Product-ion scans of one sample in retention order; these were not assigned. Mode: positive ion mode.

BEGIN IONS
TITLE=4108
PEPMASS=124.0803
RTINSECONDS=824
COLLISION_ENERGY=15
124.079 73
107.054 48
84.940 100
82.060 100
END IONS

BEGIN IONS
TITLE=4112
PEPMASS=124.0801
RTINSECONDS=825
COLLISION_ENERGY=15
99.994 34
96.047 45
86.904 25
83.054 100
77.061 32
52.031 36
END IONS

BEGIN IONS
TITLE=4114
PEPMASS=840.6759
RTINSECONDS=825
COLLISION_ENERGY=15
840.676 30
228.200 17
227.198 100
END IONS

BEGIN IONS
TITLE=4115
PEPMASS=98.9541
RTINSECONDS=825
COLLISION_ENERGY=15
65.605 100
END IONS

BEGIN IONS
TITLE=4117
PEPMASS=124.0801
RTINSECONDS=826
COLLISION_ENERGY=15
124.079 100
111.205 8
107.051 17
END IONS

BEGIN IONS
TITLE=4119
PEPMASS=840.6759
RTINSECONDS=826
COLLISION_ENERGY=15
840.674 33
228.201 9
227.197 100
END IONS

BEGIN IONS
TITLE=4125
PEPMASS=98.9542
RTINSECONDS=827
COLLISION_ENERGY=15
85.006 100
END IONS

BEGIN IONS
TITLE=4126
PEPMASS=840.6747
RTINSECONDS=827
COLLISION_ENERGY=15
840.675 51
228.206 4
228.199 15
227.197 100
END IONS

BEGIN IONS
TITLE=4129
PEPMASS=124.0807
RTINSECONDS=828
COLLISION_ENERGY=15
124.079 100
110.077 39
106.055 31
106.044 48
97.070 92
97.057 82
53.988 43
END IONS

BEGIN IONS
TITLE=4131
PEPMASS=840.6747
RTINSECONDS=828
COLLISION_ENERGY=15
840.676 50
673.310 3
529.842 3
228.200 10
227.197 100
END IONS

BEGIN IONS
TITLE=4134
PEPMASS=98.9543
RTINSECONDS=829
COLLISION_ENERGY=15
91.559 28
77.722 31
71.673 43
65.147 31
62.717 100
END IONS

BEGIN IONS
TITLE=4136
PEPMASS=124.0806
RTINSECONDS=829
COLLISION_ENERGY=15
124.083 30
124.079 100
120.101 52
118.108 33
108.076 71
83.054 38
67.011 34
57.962 93
END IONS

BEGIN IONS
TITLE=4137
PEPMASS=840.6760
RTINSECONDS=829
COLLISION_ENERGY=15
840.686 15
840.668 44
595.761 4
557.054 4
404.364 3
283.178 4
228.200 27
227.202 35
227.197 100
81.063 4
END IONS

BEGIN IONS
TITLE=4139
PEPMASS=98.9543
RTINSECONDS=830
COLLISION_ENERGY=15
79.200 100
END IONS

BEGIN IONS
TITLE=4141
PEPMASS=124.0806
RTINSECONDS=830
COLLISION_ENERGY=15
124.080 94
85.069 100
END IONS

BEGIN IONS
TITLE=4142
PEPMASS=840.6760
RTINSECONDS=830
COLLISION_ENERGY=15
840.676 65
572.700 4
228.199 18
227.197 100
END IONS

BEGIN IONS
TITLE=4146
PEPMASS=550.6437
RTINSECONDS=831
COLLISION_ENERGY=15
550.644 100
521.523 1
475.186 1
455.885 1
446.456 1
440.118 1
439.301 1
383.269 1
327.076 1
311.088 1
305.044 1
299.348 1
298.346 9
296.325 1
296.296 1
296.089 1
287.167 1
274.088 1
231.196 1
229.010 1
199.132 1
112.069 1
END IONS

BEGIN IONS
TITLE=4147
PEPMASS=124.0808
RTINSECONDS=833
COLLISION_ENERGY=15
114.859 46
107.054 88
97.070 100
END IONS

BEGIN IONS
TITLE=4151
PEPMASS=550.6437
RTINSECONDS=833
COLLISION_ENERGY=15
550.645 100
545.288 1
520.543 1
508.304 1
495.272 1
439.066 1
409.877 1
356.160 1
346.087 1
344.344 1
325.218 1
312.362 1
312.106 1
299.350 1
298.347 9
296.333 1
294.900 1
293.128 1
227.199 1
83.076 1
END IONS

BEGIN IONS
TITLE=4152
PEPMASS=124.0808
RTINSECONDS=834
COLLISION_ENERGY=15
84.035 100
83.795 87
83.051 22
END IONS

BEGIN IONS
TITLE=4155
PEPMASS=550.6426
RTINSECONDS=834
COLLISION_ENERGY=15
550.642 100
515.601 1
499.845 2
497.966 1
487.494 1
477.146 1
449.996 1
439.216 1
416.871 1
396.143 1
364.846 1
352.791 1
345.950 1
299.350 2
298.345 8
255.229 1
229.912 1
190.117 1
149.056 1
139.008 1
91.934 1
86.960 1
END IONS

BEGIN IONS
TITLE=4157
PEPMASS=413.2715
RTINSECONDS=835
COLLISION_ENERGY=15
413.276 100
372.833 15
369.127 10
358.969 10
356.251 6
355.228 9
325.986 14
314.168 11
302.799 14
301.145 15
296.218 14
282.705 9
265.893 6
256.754 7
252.055 15
213.160 14
206.100 10
203.998 9
150.992 7
123.109 11
97.093 10
56.989 8
END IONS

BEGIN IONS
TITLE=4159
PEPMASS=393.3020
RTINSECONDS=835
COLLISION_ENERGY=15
393.303 100
354.174 14
325.217 6
322.290 7
315.957 10
311.084 6
307.377 12
304.877 6
303.165 8
281.180 10
281.170 8
253.894 8
237.121 5
235.032 8
227.228 27
220.948 5
217.043 18
209.046 8
183.110 6
149.126 7
149.017 51
81.062 6
END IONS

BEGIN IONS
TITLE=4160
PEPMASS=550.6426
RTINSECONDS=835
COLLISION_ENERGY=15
550.642 100
545.234 1
510.440 1
508.882 1
497.362 2
493.933 1
455.270 1
446.783 1
446.141 1
437.298 1
415.344 1
387.035 1
380.842 1
346.258 1
345.133 1
298.359 1
298.345 5
296.294 1
295.115 1
289.114 1
269.098 1
237.215 1
END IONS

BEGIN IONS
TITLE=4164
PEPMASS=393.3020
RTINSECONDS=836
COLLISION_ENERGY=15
393.301 100
349.055 3
335.175 3
316.303 4
308.802 4
308.163 7
292.850 2
281.171 7
258.267 2
233.153 3
224.047 2
204.134 3
175.043 3
173.056 3
161.129 3
151.019 2
150.018 5
145.100 8
140.974 3
111.074 3
109.091 2
83.077 3
END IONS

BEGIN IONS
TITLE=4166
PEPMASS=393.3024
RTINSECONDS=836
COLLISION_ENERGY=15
393.303 100
350.418 7
331.821 6
309.148 6
297.264 5
294.790 10
270.966 8
234.125 8
231.027 6
218.922 10
207.901 6
206.258 5
204.102 9
193.112 6
165.115 6
157.188 4
155.078 6
144.033 5
104.868 5
87.923 5
78.892 6
55.961 6
END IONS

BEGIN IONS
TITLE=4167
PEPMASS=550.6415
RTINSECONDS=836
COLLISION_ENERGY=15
550.643 100
536.178 1
533.941 1
531.078 1
526.268 1
518.884 1
509.989 2
495.246 1
479.264 1
432.458 1
425.311 1
415.183 1
362.764 1
334.873 1
325.041 1
299.350 1
298.346 12
296.331 1
255.232 1
227.198 1
173.148 2
73.046 1
END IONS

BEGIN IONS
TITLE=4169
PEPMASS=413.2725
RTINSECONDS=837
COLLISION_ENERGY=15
413.271 100
389.178 7
372.134 6
371.165 9
360.064 9
336.983 10
330.825 6
326.964 10
302.148 6
301.139 10
253.858 5
248.074 6
221.741 5
215.142 6
215.113 5
189.015 10
180.001 6
159.115 14
154.971 6
152.991 6
132.966 5
97.962 5
END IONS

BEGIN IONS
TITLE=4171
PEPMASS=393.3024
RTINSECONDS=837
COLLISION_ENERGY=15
393.303 100
374.113 7
369.000 5
361.864 4
337.200 4
278.153 7
267.083 6
236.156 3
227.089 6
225.108 5
204.209 8
191.205 7
189.978 3
189.815 5
168.177 4
156.087 3
150.079 4
150.025 4
150.016 5
149.016 4
83.078 7
81.063 9
END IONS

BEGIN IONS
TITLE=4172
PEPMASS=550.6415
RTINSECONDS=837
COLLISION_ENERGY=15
550.643 100
543.487 1
536.495 1
509.370 1
491.325 1
480.360 1
439.210 1
439.140 1
422.926 1
387.143 1
355.170 2
312.888 1
300.356 1
300.350 1
299.350 4
298.345 10
265.811 1
227.203 1
227.194 1
198.112 1
135.111 1
84.083 1
END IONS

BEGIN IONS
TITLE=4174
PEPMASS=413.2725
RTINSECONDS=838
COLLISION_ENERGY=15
413.270 96
371.308 26
371.176 19
369.093 11
357.270 18
356.261 18
326.968 100
246.868 11
243.208 11
238.107 22
224.052 54
220.117 21
189.012 67
181.059 35
150.097 11
121.096 11
109.093 23
93.967 20
END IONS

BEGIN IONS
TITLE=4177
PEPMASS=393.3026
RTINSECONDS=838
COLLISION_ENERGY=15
393.302 100
368.664 9
353.946 21
327.977 13
324.208 7
316.828 9
308.266 7
300.826 10
288.211 8
280.704 8
212.764 7
187.178 8
174.858 8
160.919 7
151.024 7
146.053 8
115.851 8
103.025 11
84.946 10
53.955 7
52.983 9
51.952 10
END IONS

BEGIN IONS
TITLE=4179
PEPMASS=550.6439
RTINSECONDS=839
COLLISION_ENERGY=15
550.643 100
547.438 2
535.467 1
527.956 1
504.112 1
494.265 1
491.091 1
453.416 1
450.686 2
412.862 1
407.079 2
372.156 1
357.772 1
315.843 1
299.355 1
298.919 1
298.348 8
296.331 2
293.185 1
159.835 1
128.111 1
118.077 1
END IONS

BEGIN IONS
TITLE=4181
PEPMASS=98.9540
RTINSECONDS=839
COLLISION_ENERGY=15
95.440 95
61.483 100
END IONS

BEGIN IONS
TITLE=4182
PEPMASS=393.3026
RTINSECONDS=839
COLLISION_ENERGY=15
393.303 100
376.349 3
348.181 3
325.192 3
323.263 6
307.854 3
281.174 4
261.160 4
254.251 3
225.914 4
199.022 3
188.075 2
187.095 6
163.963 5
149.020 10
135.066 2
122.985 6
119.078 3
119.040 3
99.076 5
91.868 6
81.061 3
END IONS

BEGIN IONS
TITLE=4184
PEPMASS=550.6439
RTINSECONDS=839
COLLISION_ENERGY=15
550.642 100
542.856 1
535.479 1
511.321 1
501.444 1
441.123 1
439.220 1
424.331 1
395.262 1
384.122 1
377.163 1
373.196 1
316.270 1
309.176 1
299.348 3
298.345 3
271.740 1
227.200 2
221.078 1
175.092 1
169.047 1
149.067 1
END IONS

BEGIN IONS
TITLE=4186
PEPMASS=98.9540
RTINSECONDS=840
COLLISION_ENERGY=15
71.077 100
END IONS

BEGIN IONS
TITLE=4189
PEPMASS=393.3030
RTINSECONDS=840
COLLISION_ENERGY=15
393.300 100
384.113 6
374.879 10
370.041 6
341.848 6
331.087 5
316.322 6
307.135 6
296.999 6
293.188 14
267.110 6
261.255 6
257.086 8
243.228 10
243.174 7
223.144 13
207.132 6
188.097 7
172.081 6
152.136 6
107.019 6
76.067 6
END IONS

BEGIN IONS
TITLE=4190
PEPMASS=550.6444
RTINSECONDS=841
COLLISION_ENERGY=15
550.643 100
548.651 1
545.414 2
541.710 1
511.188 1
457.765 1
426.395 1
424.049 1
387.082 1
355.216 1
347.085 1
300.261 1
299.348 1
298.348 5
298.340 4
298.077 1
270.243 1
248.926 1
210.011 1
194.989 1
188.887 1
120.960 1
END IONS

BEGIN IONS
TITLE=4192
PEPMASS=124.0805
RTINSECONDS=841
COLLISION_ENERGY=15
81.038 93
59.054 100
END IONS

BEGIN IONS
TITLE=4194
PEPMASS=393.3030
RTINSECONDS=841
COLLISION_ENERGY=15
393.302 100
378.189 4
367.267 7
362.797 3
356.156 3
350.128 3
339.097 4
336.326 4
325.273 4
293.156 6
271.180 4
244.806 6
234.188 4
156.972 6
155.080 11
152.878 3
150.021 5
149.018 4
133.098 2
111.058 3
95.080 3
95.076 4
END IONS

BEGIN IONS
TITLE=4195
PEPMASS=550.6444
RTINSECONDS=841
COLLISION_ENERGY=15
550.643 100
544.446 2
538.174 1
535.355 1
534.789 1
510.224 1
503.778 1
351.177 1
338.976 1
327.209 1
327.067 1
299.360 1
299.350 1
298.348 6
283.262 1
283.081 1
269.815 1
227.200 1
207.026 1
149.018 1
141.083 1
135.140 1
END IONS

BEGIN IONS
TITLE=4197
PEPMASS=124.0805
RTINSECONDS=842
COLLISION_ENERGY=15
124.078 100
111.083 75
107.055 67
68.044 42
END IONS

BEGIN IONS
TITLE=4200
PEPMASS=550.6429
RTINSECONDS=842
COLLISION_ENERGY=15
550.641 100
531.168 1
523.259 1
514.569 1
495.285 2
490.082 1
471.004 1
468.262 1
465.961 1
462.921 2
452.770 1
439.207 3
361.791 1
351.224 1
350.717 1
328.084 1
299.350 2
299.090 2
298.348 11
290.697 2
171.133 3
95.078 2
END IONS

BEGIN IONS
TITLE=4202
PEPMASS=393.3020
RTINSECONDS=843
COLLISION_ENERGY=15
393.302 100
367.692 19
365.219 26
353.216 19
338.727 21
335.228 19
327.026 18
318.229 32
311.162 21
292.082 59
282.144 18
281.161 58
274.176 19
268.094 27
264.884 38
227.052 22
213.101 44
197.131 26
176.104 21
169.094 32
149.019 25
94.131 32
END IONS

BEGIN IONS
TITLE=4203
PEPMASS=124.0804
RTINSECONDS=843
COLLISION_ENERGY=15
124.084 100
124.077 29
82.056 68
53.603 70
END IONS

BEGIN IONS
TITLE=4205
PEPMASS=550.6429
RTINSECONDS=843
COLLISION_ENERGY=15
550.643 100
493.270 1
474.938 1
468.917 1
465.247 1
398.297 1
383.146 1
364.813 1
351.848 1
342.123 1
334.744 1
299.349 4
298.346 8
275.103 1
261.075 1
241.065 1
227.192 3
223.067 1
177.122 2
156.176 1
153.934 2
108.041 1
END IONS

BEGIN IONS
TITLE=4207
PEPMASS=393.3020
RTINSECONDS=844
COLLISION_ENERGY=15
393.307 100
393.297 62
379.831 43
379.148 28
284.147 20
281.173 29
266.996 25
235.069 25
233.910 21
223.139 66
210.032 30
198.883 21
188.085 27
167.011 29
154.116 21
150.020 31
138.828 29
136.106 40
135.073 30
134.064 24
122.025 28
73.021 25
END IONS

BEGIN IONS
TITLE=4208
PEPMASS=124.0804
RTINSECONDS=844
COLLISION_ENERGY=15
124.078 100
110.064 66
67.047 100
END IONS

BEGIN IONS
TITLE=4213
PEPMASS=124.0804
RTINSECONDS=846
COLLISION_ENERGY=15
124.082 100
END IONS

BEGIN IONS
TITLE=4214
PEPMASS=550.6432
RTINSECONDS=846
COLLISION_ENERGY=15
550.643 100
542.859 1
492.439 1
442.153 1
441.190 2
431.436 1
429.975 4
325.219 2
324.157 2
321.212 1
316.269 3
301.193 4
299.346 2
298.353 2
298.344 15
281.052 1
226.740 1
222.820 2
204.119 2
160.063 2
107.079 2
70.067 2
END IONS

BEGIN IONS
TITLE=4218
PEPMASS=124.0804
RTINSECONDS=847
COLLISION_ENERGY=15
124.079 100
107.055 64
END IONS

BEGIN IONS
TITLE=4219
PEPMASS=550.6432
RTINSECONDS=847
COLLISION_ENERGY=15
550.644 100
515.977 1
449.530 1
434.334 1
429.324 2
408.845 1
387.243 1
377.299 2
347.192 2
298.348 11
297.255 1
275.172 1
269.099 1
255.049 1
227.196 1
191.067 1
189.102 1
134.984 1
124.105 4
107.043 2
91.042 1
57.062 2
END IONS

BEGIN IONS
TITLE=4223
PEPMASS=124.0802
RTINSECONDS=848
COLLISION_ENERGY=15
68.166 100
END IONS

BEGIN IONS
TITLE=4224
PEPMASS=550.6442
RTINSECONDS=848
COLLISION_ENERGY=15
550.642 100
513.132 2
509.091 1
505.112 2
495.277 2
462.043 1
439.216 2
423.429 2
410.204 2
404.959 2
404.248 2
397.915 2
358.127 2
351.178 2
342.386 3
298.347 7
272.329 1
239.231 1
227.200 2
166.080 2
149.015 2
83.076 2
END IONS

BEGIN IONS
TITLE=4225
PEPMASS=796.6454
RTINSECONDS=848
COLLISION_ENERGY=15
796.646 38
228.203 11
228.197 4
227.198 100
END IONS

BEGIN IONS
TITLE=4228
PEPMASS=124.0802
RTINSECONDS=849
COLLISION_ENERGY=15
110.072 44
109.068 59
95.746 41
87.592 25
83.055 100
END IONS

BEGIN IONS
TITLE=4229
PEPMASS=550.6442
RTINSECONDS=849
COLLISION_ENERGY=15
550.644 100
537.083 2
523.247 2
520.669 2
511.074 3
495.285 3
490.305 1
439.208 1
392.065 2
364.208 2
333.861 2
299.353 2
298.356 2
298.347 2
297.333 3
287.097 1
281.168 2
247.240 2
226.249 1
150.124 3
142.070 2
116.100 1
END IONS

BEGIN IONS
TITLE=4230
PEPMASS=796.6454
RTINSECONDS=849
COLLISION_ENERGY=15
796.644 48
228.202 12
227.197 100
END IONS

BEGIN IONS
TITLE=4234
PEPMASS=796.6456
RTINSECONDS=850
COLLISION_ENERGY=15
796.644 53
228.201 14
227.198 100
END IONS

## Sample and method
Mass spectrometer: Waters SYNAPT G2-S
